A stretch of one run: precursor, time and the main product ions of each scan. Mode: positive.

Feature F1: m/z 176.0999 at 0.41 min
84.041:2
84.942:3
84.954:4
86.095:3
88.977:2
100.992:4
110.076:3
111.054:5
113.074:13
115.045:3
115.089:3
118.079:4
118.090:4
124.034:3
128.986:3
129.065:3
129.101:27
130.052:19
130.087:24
130.997:4
131.033:3
131.107:4
132.053:3
133.094:4
134.045:8
149.016:4
150.018:3
154.041:3
157.054:3
157.095:2
158.045:2
159.041:4
159.076:100
160.078:10
165.013:6
176.100:65

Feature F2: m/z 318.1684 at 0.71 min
101.103:12
110.071:23
126.091:31
130.057:19
130.089:12
133.060:22
139.111:11
143.025:12
143.125:18
144.120:19
145.069:13
151.060:16
166.050:12
166.092:17
173.093:22
186.126:12
187.101:11
200.106:21
201.123:28
202.088:23
204.102:12
213.154:14
213.998:11
215.138:13
217.057:13
229.123:39
239.107:11
299.125:12
299.163:31
302.114:24
316.078:15
316.107:12
316.139:100
316.186:23
316.220:12
318.168:44

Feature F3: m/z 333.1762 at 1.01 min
86.094:9
103.053:5
104.051:5
116.070:5
120.082:51
125.139:5
129.102:4
130.084:4
130.106:4
140.179:6
148.061:10
149.065:6
154.052:4
166.048:4
166.087:100
167.092:10
171.147:4
173.123:5
181.060:4
186.095:5
191.051:4
202.086:4
208.078:4
219.103:4
228.126:7
229.137:5
243.146:4
249.192:4
270.144:4
291.050:5
295.076:4
299.183:5
315.176:6
316.151:5
331.204:8
331.262:4

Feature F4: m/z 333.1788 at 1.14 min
84.079:3
86.093:5
120.079:58
121.084:6
126.021:3
130.048:4
131.049:3
147.082:4
148.060:6
149.059:3
157.133:3
158.120:3
159.113:5
166.087:100
167.092:13
175.987:3
185.127:3
189.094:7
189.120:3
200.071:3
201.130:4
204.100:3
205.117:4
207.083:5
214.161:3
216.093:3
228.104:3
229.116:5
240.248:3
243.141:5
281.148:4
288.155:3
315.170:4
323.154:3
331.193:8
331.257:7

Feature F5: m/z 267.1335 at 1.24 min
81.069:7
103.051:8
109.103:10
117.072:7
120.080:100
121.086:21
131.072:7
137.049:34
147.011:5
147.119:6
150.059:11
151.082:7
151.147:6
152.055:42
152.968:9
153.062:7
166.087:22
178.051:6
188.139:5
189.122:13
192.960:7
194.802:11
195.023:10
201.124:9
217.070:11
223.169:7
225.108:6
229.135:6
238.016:25
249.133:9
249.264:5
250.074:8
250.127:7
265.170:6
265.244:7
267.137:52

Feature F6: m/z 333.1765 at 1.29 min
87.096:6
120.081:88
126.055:6
130.049:5
147.080:7
149.062:9
157.137:9
162.096:5
163.056:6
164.093:6
166.087:100
167.090:17
184.125:5
185.126:13
189.092:5
195.025:6
199.144:8
201.123:7
202.033:6
203.066:6
214.053:5
215.146:8
217.080:6
229.119:13
236.096:5
239.052:5
243.134:12
246.048:6
257.015:7
270.123:6
297.131:6
299.118:8
316.113:5
317.157:6
331.238:13
331.260:15

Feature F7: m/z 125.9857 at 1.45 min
84.958:100
109.068:10
116.965:6

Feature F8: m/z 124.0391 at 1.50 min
84.959:15
124.039:100

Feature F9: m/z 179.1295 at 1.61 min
84.084:11
86.095:76
88.097:9
90.053:8
91.053:26
105.060:8
110.063:8
119.047:16
127.084:8
129.102:21
130.089:17
131.084:7
132.098:8
134.109:7
137.018:8
139.954:8
142.108:8
145.042:8
147.113:7
162.025:8
163.061:8
167.037:10
175.127:6
179.128:100

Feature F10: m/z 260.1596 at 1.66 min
84.045:23
84.080:21
86.095:80
101.069:10
102.055:18
110.071:10
116.071:8
120.081:7
128.070:21
129.066:22
129.102:22
130.086:13
132.102:75
140.068:12
143.119:52
147.078:14
157.136:7
171.110:54
175.119:7
182.997:8
185.131:12
197.130:24
209.083:8
213.134:9
214.147:27
215.141:10
216.127:8
218.063:8
242.121:9
242.152:34
243.134:100
244.136:9
244.166:11
251.153:9
255.144:7
260.157:69

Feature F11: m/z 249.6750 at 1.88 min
86.095:86
87.099:11
97.062:3
112.086:4
116.069:5
120.084:2
129.104:4
130.101:5
133.057:2
136.076:4
140.082:8
149.104:3
158.092:7
159.093:4
175.120:54
176.121:5
185.073:8
185.104:6
188.070:2
199.136:3
199.182:100
200.185:6
201.123:4
202.092:2
205.124:3
210.125:3
214.054:3
227.176:40
228.180:8
231.080:5
232.060:3
232.099:3
234.127:3
239.099:3
248.108:5
248.147:5

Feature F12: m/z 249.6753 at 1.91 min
84.080:3
86.095:100
87.098:3
110.070:3
116.071:4
120.084:2
129.105:2
130.055:2
130.091:2
137.058:3
140.082:5
158.093:4
159.093:2
166.066:2
166.085:2
170.058:2
175.119:35
176.113:3
185.074:6
188.071:2
199.145:3
199.181:88
200.185:9
202.095:3
217.139:2
227.125:2
227.176:37
228.181:4
230.155:2
231.080:6
231.108:2
232.062:3
232.092:3
246.065:2
248.104:8
248.159:3

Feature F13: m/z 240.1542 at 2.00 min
86.097:7
110.072:20
114.091:4
116.069:21
120.079:9
129.071:3
129.107:4
130.086:4
132.091:3
133.029:3
134.097:15
137.074:3
148.109:4
156.065:3
159.094:4
166.061:9
170.113:4
175.120:6
177.107:3
193.093:4
197.128:16
206.131:4
209.165:5
211.031:4
218.035:3
219.082:3
222.175:4
223.144:9
229.069:3
229.156:4
230.125:4
235.125:4
237.774:3
240.154:100

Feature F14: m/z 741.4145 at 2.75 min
116.072:14
120.080:14
129.102:7
186.173:7
187.102:7
199.109:31
213.089:7
213.123:7
215.137:9
227.107:69
228.105:8
228.136:10
229.161:10
230.118:7
244.125:9
255.082:9
256.129:7
287.139:7
303.169:20
324.188:8
340.185:30
341.138:7
376.197:10
427.150:7
454.229:12
478.214:8
529.263:92
530.269:25
531.273:9
573.318:8
642.350:7
738.325:11
738.360:18
739.331:16
739.380:11
741.415:100

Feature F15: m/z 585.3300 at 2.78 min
86.094:10
129.102:25
132.104:5
141.103:7
169.098:7
171.111:4
185.056:10
186.088:4
187.109:4
202.083:8
213.052:6
213.126:5
215.138:4
230.077:46
230.151:10
231.081:4
242.150:5
254.151:5
298.142:4
299.173:4
300.191:27
315.170:5
325.188:4
343.162:12
428.290:5
470.790:5
471.216:8
519.786:4
529.333:8
576.324:6
576.822:7
577.319:4
582.266:4
583.305:6
583.384:4
585.331:100

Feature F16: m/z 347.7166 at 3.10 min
84.042:8
85.026:14
86.095:100
110.071:51
120.081:9
132.102:72
157.132:7
158.119:6
176.070:9
178.133:26
188.109:11
199.129:7
203.111:8
203.138:28
223.158:31
224.157:8
225.124:7
233.140:13
234.123:7
247.151:9
251.150:45
252.150:6
253.150:6
257.075:7
282.169:31
283.229:6
299.146:10
302.163:20
328.196:7
328.234:7
331.173:8
333.205:6
344.172:15
345.183:11

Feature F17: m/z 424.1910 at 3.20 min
86.097:6
87.059:3
99.082:3
116.071:3
118.087:4
120.082:7
124.075:6
138.092:3
145.068:3
149.014:3
150.057:3
168.141:9
175.092:3
180.104:100
181.107:7
196.066:4
196.134:15
207.115:4
212.111:3
213.125:3
215.139:4
244.133:3
244.174:3
279.071:3
299.103:4
303.172:84
304.176:12
305.176:3
310.175:9
377.145:3
409.224:3
416.246:4
422.175:4
422.210:5
422.258:4
424.188:5

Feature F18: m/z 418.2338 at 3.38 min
86.095:11
120.079:5
127.089:3
132.081:5
136.081:5
143.119:3
146.085:3
159.091:8
171.110:4
176.071:5
193.099:25
194.102:4
205.099:9
207.116:7
224.122:4
225.125:6
249.162:12
273.191:4
276.139:4
288.143:5
293.150:19
294.158:55
295.164:6
301.156:7
303.167:5
319.162:4
321.188:5
322.689:4
326.204:4
331.661:3
381.244:4
400.211:4
402.204:5
403.207:3
416.219:8
418.234:100

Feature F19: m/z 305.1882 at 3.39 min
95.085:4
107.049:7
110.071:4
116.073:4
120.080:8
124.078:6
138.088:15
139.100:5
142.050:5
147.116:6
149.099:5
165.102:6
166.089:9
167.095:7
168.108:10
176.140:4
180.104:100
181.099:5
201.110:6
215.108:5
224.139:4
232.145:4
234.118:4
245.169:8
249.125:6
252.118:5
258.110:6
259.166:6
267.150:6
269.120:6
285.177:6
290.197:5
295.052:4
297.105:5
303.159:4
305.190:53

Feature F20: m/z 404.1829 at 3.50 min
76.894:5
86.097:12
87.098:5
95.084:6
102.054:7
116.070:13
120.080:7
133.102:6
140.069:6
149.099:7
181.098:6
197.108:7
197.139:6
202.124:5
203.126:6
211.145:5
217.133:7
219.137:6
229.150:13
230.117:15
231.122:7
245.127:14
261.119:7
287.162:6
307.129:6
313.124:7
351.231:8
353.250:6
358.178:7
367.169:5
385.172:5
386.169:18
388.151:6
389.264:7
402.199:11
404.184:100

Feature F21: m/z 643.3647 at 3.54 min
86.096:6
90.057:3
116.073:5
129.107:4
143.120:3
185.110:3
185.128:4
194.080:4
197.128:3
212.104:3
213.120:4
213.158:3
215.140:8
229.154:3
236.126:17
237.134:3
243.109:3
267.114:5
319.171:5
333.121:3
333.177:100
334.182:20
341.148:5
350.177:3
398.182:4
514.330:3
599.367:3
635.327:3
639.317:4
640.318:7
640.359:4
640.410:3
640.818:4
641.294:3
641.361:6
643.367:7

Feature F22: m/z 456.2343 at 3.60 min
86.094:11
116.070:100
117.074:5
120.078:5
130.093:5
147.076:5
156.075:6
182.118:4
183.143:5
185.171:5
187.074:4
187.150:6
214.106:7
215.138:12
229.159:5
231.171:5
239.135:4
245.183:5
262.147:6
263.139:6
313.180:6
325.186:4
326.167:5
341.169:36
342.175:14
345.184:5
360.188:4
381.144:4
419.253:4
421.247:5
453.202:8
453.281:4
454.178:4
454.244:11
454.287:7
456.239:16

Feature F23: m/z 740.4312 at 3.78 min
86.095:31
120.081:46
129.100:23
136.078:34
173.126:27
187.144:20
189.123:24
200.137:18
201.130:19
212.103:56
215.138:19
217.137:23
233.160:27
243.145:17
284.136:18
300.159:25
317.181:30
321.179:46
325.185:23
384.206:23
385.246:19
397.187:17
427.194:21
453.253:21
526.307:19
600.350:18
641.378:32
646.370:19
681.888:36
682.391:23
690.409:22
726.413:30
727.428:19
737.319:23
737.352:24
740.432:100

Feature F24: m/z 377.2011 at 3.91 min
79.047:17
99.081:19
121.088:19
125.095:28
147.118:30
151.110:17
161.133:16
163.117:19
167.149:22
179.142:76
180.147:25
185.123:16
189.116:22
207.104:17
209.121:21
211.052:16
218.190:18
219.177:22
227.133:29
238.104:30
259.186:26
267.183:20
277.135:21
277.219:92
278.223:28
295.225:100
296.232:33
339.223:16
341.193:19
343.155:17
345.158:16
357.250:24
359.198:24
360.247:16
375.186:44
375.229:45

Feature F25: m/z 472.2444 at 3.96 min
120.079:5
121.086:2
138.091:5
168.067:7
180.074:3
180.103:100
181.106:8
189.113:2
195.112:3
215.124:3
224.136:2
229.153:6
240.067:3
295.226:2
303.171:21
304.177:5
309.159:3
330.216:2
337.725:3
345.145:8
346.158:3
347.160:26
348.162:8
351.183:3
378.230:2
387.210:4
415.171:2
433.147:3
451.165:13
452.175:3
469.240:3
469.306:4
469.346:3
470.241:4
470.724:3
472.244:51

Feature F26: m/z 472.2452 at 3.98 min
124.076:4
126.127:3
134.098:3
138.088:4
168.069:3
171.100:3
180.102:100
181.096:2
215.122:2
224.134:2
229.121:3
229.154:8
233.155:2
245.131:3
247.084:3
277.219:2
295.229:4
302.145:2
303.171:18
304.115:3
304.182:4
317.144:2
327.137:3
330.180:2
345.143:14
346.140:3
347.161:25
348.163:7
351.186:3
433.148:3
451.165:8
453.175:2
470.184:3
470.226:5
470.300:4
472.245:76

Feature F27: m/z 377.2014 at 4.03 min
85.062:13
95.085:13
99.079:36
109.100:16
120.082:15
133.100:13
137.095:12
150.064:14
150.094:14
167.105:14
171.104:14
179.147:57
185.115:15
185.141:15
189.114:24
213.127:17
219.115:12
227.130:20
245.137:66
246.142:12
248.139:15
248.181:14
259.207:20
261.224:14
275.200:12
277.216:100
278.220:23
291.977:13
295.227:67
296.221:17
341.190:12
349.107:14
353.241:12
358.204:12
359.200:25
377.197:22

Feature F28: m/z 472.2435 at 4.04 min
84.078:7
86.095:15
116.074:7
130.075:8
146.051:8
162.095:7
168.103:7
180.104:100
181.105:20
196.137:12
199.182:8
212.113:7
229.077:9
229.158:16
239.164:7
247.091:10
253.111:7
266.104:8
295.229:8
303.172:19
305.217:7
333.170:9
345.146:20
346.158:8
347.162:29
348.160:12
350.231:11
351.184:30
352.190:9
369.202:12
433.158:17
449.156:7
451.167:31
451.306:7
470.272:7
472.246:74

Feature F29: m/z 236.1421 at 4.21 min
77.037:11
107.085:9
123.039:9
131.084:8
136.055:30
136.111:8
138.046:9
139.110:9
142.104:12
142.123:69
153.091:13
157.105:11
168.027:9
174.080:11
192.801:5
193.116:9
196.091:11
200.095:6
203.079:7
211.080:12
215.178:16
217.165:6
219.058:5
219.150:21
222.134:11
236.141:100

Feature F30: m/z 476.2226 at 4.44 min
109.101:10
116.069:23
117.036:100
118.072:9
120.072:11
133.060:9
136.078:43
157.097:11
162.069:9
183.110:11
186.094:60
198.150:9
213.122:16
214.090:78
215.095:25
223.154:9
271.115:19
279.136:45
280.141:9
296.149:19
333.165:17
338.203:9
351.184:13
361.158:76
362.172:11
377.151:16
408.241:10
420.779:10
435.205:11
457.232:11
458.273:12
473.266:15
473.341:9
474.272:24
474.327:9
476.221:23

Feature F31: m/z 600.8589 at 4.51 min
86.095:22
88.041:15
115.086:12
116.072:19
120.080:22
129.070:10
132.109:11
143.120:11
157.131:12
180.102:24
187.073:19
195.108:10
206.160:14
229.155:12
230.157:11
240.138:13
242.159:15
244.090:10
257.153:10
270.180:25
278.151:33
282.179:14
286.145:18
315.128:13
329.184:20
342.161:11
355.236:16
357.176:13
497.283:11
547.322:20
589.073:10
597.331:18
598.342:20
599.289:18
599.351:21
600.859:100

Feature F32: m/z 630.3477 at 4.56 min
86.099:58
87.097:33
130.085:42
136.077:29
144.105:27
180.106:64
201.167:28
202.079:58
204.064:27
204.096:30
206.083:53
206.138:30
271.801:28
303.169:46
317.215:32
325.160:61
327.134:74
328.135:32
329.148:100
360.229:30
389.254:27
407.180:27
446.227:28
447.161:27
484.281:31
487.259:30
491.199:31
531.896:32
543.220:32
594.684:37
612.338:61
624.361:33
627.303:36
627.354:28
628.316:31
630.343:98

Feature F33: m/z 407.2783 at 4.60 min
114.061:24
119.082:28
123.077:25
129.101:23
131.085:38
180.095:22
197.138:17
199.150:25
201.168:17
203.138:18
211.131:19
213.157:24
215.138:21
227.145:17
231.175:21
237.161:18
244.133:17
259.169:27
341.239:18
351.231:81
352.242:20
353.257:52
354.255:25
369.248:100
370.248:29
371.260:76
372.256:67
387.251:79
388.255:18
389.271:99
390.159:18
390.278:19
400.196:17
405.184:60
405.264:60
407.278:44

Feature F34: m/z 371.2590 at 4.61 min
78.011:4
86.094:5
120.079:5
126.092:4
135.120:6
157.101:8
159.123:7
171.118:11
173.135:6
175.111:5
183.117:5
195.122:9
197.135:5
201.130:4
209.129:4
211.153:4
213.166:8
253.201:7
259.169:9
273.182:4
293.191:4
311.214:4
317.211:7
335.229:6
351.214:6
351.229:6
353.256:11
354.257:8
355.217:7
355.258:26
356.265:5
369.152:5
369.187:7
369.226:8
369.271:5
371.259:100

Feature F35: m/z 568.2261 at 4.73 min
134.048:3
161.130:3
180.104:4
213.163:4
235.132:3
355.266:7
357.167:3
373.275:4
375.192:4
391.192:4
393.210:21
394.213:8
395.215:5
409.211:3
411.220:52
412.227:10
429.234:27
430.235:6
447.242:27
448.247:7
465.251:13
491.175:3
509.122:3
509.193:9
510.193:5
527.200:69
528.202:13
529.182:5
529.215:5
543.199:3
545.208:100
546.211:20
547.203:13
565.312:5
566.327:5
566.372:4

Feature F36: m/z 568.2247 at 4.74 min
159.078:3
171.115:3
175.145:3
201.136:3
229.089:2
235.133:3
269.138:3
306.166:3
321.141:3
355.268:3
380.157:3
393.212:26
394.215:5
407.281:3
411.220:35
412.228:20
429.230:32
430.200:4
430.234:7
447.244:25
448.249:8
465.255:8
466.260:3
491.180:7
509.146:3
509.186:17
510.179:3
527.197:66
528.204:16
529.205:7
531.207:3
545.209:100
546.208:23
547.206:11
548.215:3
566.379:3

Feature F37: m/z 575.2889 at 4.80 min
120.078:6
125.101:4
136.075:9
149.098:6
174.137:6
182.084:8
188.113:6
208.113:4
213.039:4
213.125:100
214.094:6
214.128:14
216.108:5
237.082:4
245.130:6
247.102:5
291.109:9
356.235:4
360.189:36
361.213:5
413.245:5
414.273:5
429.235:5
477.341:5
515.205:5
527.208:6
545.237:4
546.216:6
554.343:8
555.243:7
555.343:6
556.315:4
572.314:4
573.251:4
573.393:8
575.291:7

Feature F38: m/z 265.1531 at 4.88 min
81.068:37
82.072:26
93.066:19
107.088:40
122.944:17
145.074:15
145.109:20
149.029:15
160.126:19
161.070:16
170.078:18
172.085:21
177.090:16
183.093:33
195.107:16
196.094:62
201.093:18
203.059:29
206.114:16
210.042:16
211.044:16
215.122:70
223.118:17
224.127:100
227.106:22
231.055:14
232.118:15
233.130:42
238.032:15
241.141:16
242.132:26
244.743:18
245.111:16
253.807:17
254.149:51
263.145:42

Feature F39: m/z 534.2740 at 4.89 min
86.094:8
119.077:7
145.104:9
148.061:20
195.078:7
229.121:7
319.151:8
333.166:7
360.217:10
377.230:7
382.320:12
383.226:8
393.208:13
411.221:50
412.219:10
429.232:23
430.238:25
447.248:31
465.254:26
466.249:11
483.264:93
484.094:6
484.268:10
485.264:9
493.240:6
499.321:8
500.328:7
502.322:9
511.258:100
512.267:27
513.269:6
516.333:9
519.313:7
531.356:15
532.304:18
532.374:14

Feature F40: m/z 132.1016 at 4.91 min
86.095:100
113.966:13
132.104:88

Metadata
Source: Mus musculus
Mass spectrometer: maXis
Study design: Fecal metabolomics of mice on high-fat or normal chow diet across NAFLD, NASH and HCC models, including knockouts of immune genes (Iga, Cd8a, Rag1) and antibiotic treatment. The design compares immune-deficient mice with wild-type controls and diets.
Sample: material: feces; method: reverse phase C18, ESI positive, maXis Impact HD; extract: ethanol-water (9:1); strain: C57Bl/6; genotype: Cd8a knockout; antibiotics: none; health: NASH, HCC, CD8KO; time: 11 months; treatment: high-fat diet
Study: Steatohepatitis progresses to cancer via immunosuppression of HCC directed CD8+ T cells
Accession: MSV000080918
